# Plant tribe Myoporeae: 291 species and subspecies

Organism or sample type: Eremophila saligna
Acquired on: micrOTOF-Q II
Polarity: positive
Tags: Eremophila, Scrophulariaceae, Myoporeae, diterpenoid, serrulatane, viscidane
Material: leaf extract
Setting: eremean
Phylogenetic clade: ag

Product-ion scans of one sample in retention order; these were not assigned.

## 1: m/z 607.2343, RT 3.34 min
strong (>30%): 195.1020
medium (5-30%): 85.0644 159.0797 177.0912 196.1056 231.1002 253.1060 259.0947 277.1083 295.1172 323.1166
weak (<5%): 313.1244 331.1134 377.1281

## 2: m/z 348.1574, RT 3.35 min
strong (>30%): 85.0646 177.0903 195.1014
medium (5-30%): 131.0857 133.1001 149.0980 159.0802 196.1070 213.0964 219.0993 231.1009 237.1093 253.1077 277.1088

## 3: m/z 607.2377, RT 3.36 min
strong (>30%): 177.0909 195.1015
medium (5-30%): 85.0659 149.0989 159.0836 196.1061 249.1089 277.1053 319.1176 323.1176
weak (<5%): 231.1076 331.1180 395.1233 589.2327

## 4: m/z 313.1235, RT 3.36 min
strong (>30%): 85.0641 97.0282 131.0859 133.1019 149.0964 159.0811 177.0920 195.1043
medium (5-30%): 81.0696 91.0544 95.0494 105.0734 147.0782 185.0961

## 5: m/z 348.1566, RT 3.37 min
strong (>30%): 85.0643 177.0905 195.1010
medium (5-30%): 97.0283 131.0867 133.0993 149.0960 159.0797 178.0916 196.1059 231.0989 237.1108 253.1051 277.1083

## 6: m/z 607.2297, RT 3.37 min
strong (>30%): 195.1022
medium (5-30%): 85.0651 131.0875 159.0816 177.0891 196.1075 231.1041 249.1087 277.1075 295.1196 303.1219
weak (<5%): 213.0901 259.0977 589.2332

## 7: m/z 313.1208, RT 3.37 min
strong (>30%): 85.0654 97.0280 131.0854 149.0953 159.0805 177.0915 195.1012
medium (5-30%): 95.0490 105.0702 132.0883 133.1030 147.0806 185.0963 231.1012

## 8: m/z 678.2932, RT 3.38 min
strong (>30%): 313.1270 348.1644
medium (5-30%): 195.1058 314.1304 330.1548 331.1599 349.1677

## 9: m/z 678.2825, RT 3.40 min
strong (>30%): 313.1282 348.1693
medium (5-30%): 195.1039 314.1343 330.1533 349.1685
weak (<5%): 196.0967 253.1067 295.1171 331.1537 350.1162

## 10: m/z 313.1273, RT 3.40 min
strong (>30%): 85.0644 95.0500 97.0284 131.0857 133.1021 149.0961 159.0801 177.0927 195.1017
medium (5-30%): 81.0683 91.0548 105.0709 119.0845 147.0787

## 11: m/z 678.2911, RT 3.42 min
strong (>30%): 313.1297 348.1660
medium (5-30%): 195.1058 314.1323 330.1595 349.1695
weak (<5%): 149.0938 253.1067 277.1057 331.1536 349.2280

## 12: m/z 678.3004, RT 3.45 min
strong (>30%): 313.1288 348.1653
medium (5-30%): 195.1024 314.1327 330.1555 349.1722
weak (<5%): 277.1101 313.2895 331.1543

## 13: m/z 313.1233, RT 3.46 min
strong (>30%): 85.0656 95.0480 97.0279 131.0866 133.1006 149.0982 159.0796 177.0907
medium (5-30%): 91.0557 93.0691 147.0794 185.0955 195.1029 213.0913

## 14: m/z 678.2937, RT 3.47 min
strong (>30%): 313.1280 348.1678
medium (5-30%): 195.1028 314.1349 330.1559 349.1672
weak (<5%): 315.1354

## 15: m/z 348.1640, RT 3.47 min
strong (>30%): 85.0645 177.0922 195.1019
medium (5-30%): 95.0493 131.0863 133.1015 149.0954 159.0792 178.0947 196.1040 231.1040 237.1105 253.1107 277.1053

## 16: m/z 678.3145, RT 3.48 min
strong (>30%): 313.1277 348.1665
medium (5-30%): 195.1035 314.1345 330.1544 349.1708
weak (<5%): 253.1089 315.1375 331.1620 349.2638 350.0989 350.1566

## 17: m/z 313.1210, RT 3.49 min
strong (>30%): 85.0649 97.0279 131.0865 133.1001 149.0963 159.0813 177.0910
medium (5-30%): 91.0558 95.0488 105.0703 147.0807 161.0943 185.0972 195.1014

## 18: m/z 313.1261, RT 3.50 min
strong (>30%): 85.0645 95.0507 97.0281 131.0854 133.1015 149.0963 159.0810 177.0926 195.0998
medium (5-30%): 91.0549 105.0704 109.0661 121.0999 147.0808

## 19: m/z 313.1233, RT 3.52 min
strong (>30%): 85.0641 97.0284 131.0859 133.1016 149.0966 159.0814 177.0918 195.1037
medium (5-30%): 95.0488 105.0698 137.0612 147.0800 161.0954 185.0980

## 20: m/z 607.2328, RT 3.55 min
strong (>30%): 195.1014
medium (5-30%): 85.0647 159.0805 177.0922 196.1056 253.1120 259.0976 277.1054 295.1208 323.1083
weak (<5%): 149.0997 249.1105 313.1150 319.1174

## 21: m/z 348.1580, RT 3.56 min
strong (>30%): 177.0911 195.1019
medium (5-30%): 85.0655 97.0277 131.0843 149.0974 159.0804 165.0909 196.1057 213.0920 231.1019 237.1104 253.1089 277.1085

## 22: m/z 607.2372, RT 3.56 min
strong (>30%): 195.1023
medium (5-30%): 85.0644 131.0844 149.0952 159.0809 177.0920 196.1056 231.0997 249.1122 253.1069 259.0969 277.1069 295.1200 323.1184

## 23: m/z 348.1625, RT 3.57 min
strong (>30%): 85.0648 159.0807 177.0912 195.1021
medium (5-30%): 131.0853 149.0961 165.0925 178.0940 196.1049 219.1014 237.1114 253.1062 259.0961 277.1072

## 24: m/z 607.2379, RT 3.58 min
strong (>30%): 195.1018
medium (5-30%): 85.0650 149.0965 159.0793 177.0908 196.1067 249.1098 261.1120 277.1079 295.1186 323.1115 589.2302
weak (<5%): 253.1108 319.1214

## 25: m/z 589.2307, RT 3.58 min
strong (>30%): 177.0904 195.1026
medium (5-30%): 85.0655 131.0842 149.0983 159.0794 196.0994 231.0995 241.0891 253.1082 277.1086 303.1156 319.1197 359.1115

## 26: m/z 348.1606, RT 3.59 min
strong (>30%): 85.0649 177.0910 195.1021
medium (5-30%): 95.0502 97.0286 131.0872 133.1013 149.0963 159.0804 178.0951 196.1052 237.1137 253.1035 277.1060

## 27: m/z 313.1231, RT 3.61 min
strong (>30%): 85.0653 95.0506 97.0288 131.0855 133.1011 149.0966 159.0799 177.0912 195.1020
medium (5-30%): 105.0704 121.1015 147.0803 161.0977 185.0963

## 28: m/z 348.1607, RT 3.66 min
strong (>30%): 85.0649 177.0911 195.1018
medium (5-30%): 131.0846 133.0999 149.0963 159.0812 178.0918 196.1055 231.1058 237.1136 253.1071 259.0971 277.1060

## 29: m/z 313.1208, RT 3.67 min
strong (>30%): 85.0648 97.0289 131.0861 133.1017 149.0952 159.0812 177.0905 195.0984
medium (5-30%): 91.0536 93.0702 95.0490 105.0697 147.0794 185.0976

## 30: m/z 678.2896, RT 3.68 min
strong (>30%): 313.1289 348.1664
medium (5-30%): 195.1017 314.1333 330.1548 349.1694
weak (<5%): 253.1092 315.1360 331.1576 350.1068

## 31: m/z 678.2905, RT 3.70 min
strong (>30%): 313.1279 348.1653
medium (5-30%): 195.1019 314.1300 330.1531 349.1675
weak (<5%): 196.1042 295.1201 315.1291 331.1505

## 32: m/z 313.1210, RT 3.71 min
strong (>30%): 85.0640 97.0281 131.0855 149.0961 159.0800 177.0913
medium (5-30%): 91.0541 95.0492 105.0707 133.1011 147.0812 161.0982 185.0961 195.1002

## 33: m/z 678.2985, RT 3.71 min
strong (>30%): 313.1277 348.1652
medium (5-30%): 195.1008 314.1315 330.1553 349.1670

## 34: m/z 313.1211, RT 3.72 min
strong (>30%): 85.0648 97.0287 131.0853 133.1011 149.0950 159.0813 177.0908
medium (5-30%): 95.0502 97.0650 105.0699 109.0649 147.0804 161.0950 195.1009

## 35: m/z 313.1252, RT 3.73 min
strong (>30%): 85.0644 97.0278 131.0858 133.1012 149.0957 159.0805 177.0910 195.1003
medium (5-30%): 91.0543 93.0696 95.0488 105.0705 147.0804 185.0949

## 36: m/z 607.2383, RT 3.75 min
strong (>30%): 195.1016
medium (5-30%): 85.0647 159.0815 177.0930 196.1069 277.1102
weak (<5%): 131.0858 149.0976 231.1030 249.1118 253.1069 295.1175 319.1182 571.2148

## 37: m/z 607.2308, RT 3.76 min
strong (>30%): 195.1017
medium (5-30%): 85.0640 159.0804 177.0910 196.1042 231.1022 253.1072 259.0965 277.1071 295.1185 323.1116 395.1330
weak (<5%): 249.1123 303.1279

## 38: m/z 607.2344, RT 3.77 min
strong (>30%): 195.1019
medium (5-30%): 85.0642 149.0954 159.0806 177.0921 196.1057 231.1061 249.1101 253.1070 259.0989 277.1069
weak (<5%): 295.1185 377.1302 589.2252

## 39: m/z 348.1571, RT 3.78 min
strong (>30%): 85.0644 177.0913 195.1015
medium (5-30%): 95.0488 97.0284 131.0864 149.0953 159.0810 165.0898 196.1066 231.1026 253.1086 259.0945 277.1100

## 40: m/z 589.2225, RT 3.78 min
strong (>30%): 177.0907 195.1011
medium (5-30%): 85.0638 131.0820 149.0947 159.0784 178.0923 196.1021 214.0921 249.1078 259.1023 261.1195 277.1068 377.1129

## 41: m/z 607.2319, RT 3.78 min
strong (>30%): 195.1019
medium (5-30%): 85.0650 149.0948 159.0804 177.0907 196.1055 231.1023 249.1159 277.1066
weak (<5%): 253.1118 295.1168 377.1249 395.1323 571.2216

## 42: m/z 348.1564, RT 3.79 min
strong (>30%): 85.0650 177.0914 195.1013
medium (5-30%): 97.0282 131.0848 133.1021 149.0968 159.0799 196.1058 231.1031 237.1105 253.1062 259.0961 277.1084

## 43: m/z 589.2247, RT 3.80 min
strong (>30%): 85.0648 177.0902 195.1017
medium (5-30%): 149.0998 159.0812 196.1046 213.0905 249.1091 259.0944 277.1057 313.1070 349.1299 377.1237 571.2104

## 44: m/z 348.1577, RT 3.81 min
strong (>30%): 85.0644 177.0904 195.1013
medium (5-30%): 97.0279 131.0838 149.0956 159.0807 196.1052 231.1029 237.1151 241.0842 253.1067 259.0975 277.1046

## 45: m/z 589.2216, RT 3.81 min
strong (>30%): 177.0896 195.1016
medium (5-30%): 85.0640 131.0869 149.0914 159.0788 196.1021 213.0902 231.1038 243.1103 277.1069 301.1013 303.1222 377.1255

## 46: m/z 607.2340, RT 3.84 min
strong (>30%): 195.1019
medium (5-30%): 85.0645 159.0799 177.0916 196.1061 231.1026 277.1080 295.1148
weak (<5%): 237.1141 249.1139 253.1086 259.0936 377.1253 571.2161

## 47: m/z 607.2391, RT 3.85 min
strong (>30%): 195.1015
medium (5-30%): 85.0643 149.0953 159.0801 177.0907 196.1054 249.1108 259.0962 277.1088 295.1177 319.1158
weak (<5%): 253.1063 323.1123 589.2230

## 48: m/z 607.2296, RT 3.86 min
strong (>30%): 195.1021
medium (5-30%): 85.0649 159.0807 177.0907 196.1051 259.0980 277.1076 295.1179
weak (<5%): 249.1135 253.1064 319.1152 323.1133 377.1287 571.2163

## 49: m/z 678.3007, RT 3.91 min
strong (>30%): 313.1275 348.1650
medium (5-30%): 195.1017 314.1318 330.1527 349.1699

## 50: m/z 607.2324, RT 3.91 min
strong (>30%): 195.1017
medium (5-30%): 85.0644 149.0964 159.0823 177.0919 196.1026 231.1021 249.1141 253.1080 259.0976 277.1060 295.1167
weak (<5%): 131.0846 303.1227

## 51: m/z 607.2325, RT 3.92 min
strong (>30%): 195.1016
medium (5-30%): 85.0650 159.0812 177.0911 196.1066 231.1032 277.1040
weak (<5%): 149.0955 178.0956 253.1063 295.1216 323.1157 377.1255 395.1350

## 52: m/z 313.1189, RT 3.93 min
strong (>30%): 85.0644 95.0499 97.0288 131.0861 133.1005 149.0959 159.0794 177.0904 195.1010
medium (5-30%): 91.0544 93.0693 105.0704 147.0800 213.0901

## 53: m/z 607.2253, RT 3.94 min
strong (>30%): 195.1019
medium (5-30%): 85.0646 159.0784 177.0919 196.1047 259.0931 277.1076
weak (<5%): 149.0957 231.1033 249.1119 253.1049 295.1220 323.1129 377.1212

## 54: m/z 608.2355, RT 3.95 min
strong (>30%): 195.1023
medium (5-30%): 85.0650 159.0798 177.0901 196.1048 259.0963 277.1068
weak (<5%): 249.1116 253.1053 295.1178 303.1224 319.1193 323.1109 589.2322

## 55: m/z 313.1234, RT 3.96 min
strong (>30%): 85.0650 95.0501 97.0279 131.0859 133.1008 149.0961 159.0807 177.0909
medium (5-30%): 81.0697 105.0704 109.0644 147.0812 161.0941 195.1020

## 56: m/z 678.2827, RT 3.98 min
strong (>30%): 313.1285 348.1656
medium (5-30%): 195.1011 314.1324 330.1565 349.1686
weak (<5%): 331.1600

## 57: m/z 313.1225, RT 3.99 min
strong (>30%): 85.0650 95.0506 97.0287 131.0853 149.0964 159.0814 177.0907
medium (5-30%): 91.0543 105.0692 133.0999 147.0812 161.0952 185.0960 195.1006

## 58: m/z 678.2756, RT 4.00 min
strong (>30%): 313.1293 348.1673
medium (5-30%): 195.1032 314.1320 330.1556 349.1690

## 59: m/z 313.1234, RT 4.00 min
strong (>30%): 85.0645 95.0496 97.0287 131.0853 133.1005 149.0966 159.0806 177.0915
medium (5-30%): 91.0554 105.0695 147.0802 161.0950 185.0979 195.0982

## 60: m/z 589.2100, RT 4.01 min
strong (>30%): 195.1018
medium (5-30%): 85.0646 131.0838 149.0981 159.0801 177.0916 196.1058 213.0931 231.1019 249.1158 277.1083 303.1241 331.1196 377.1176
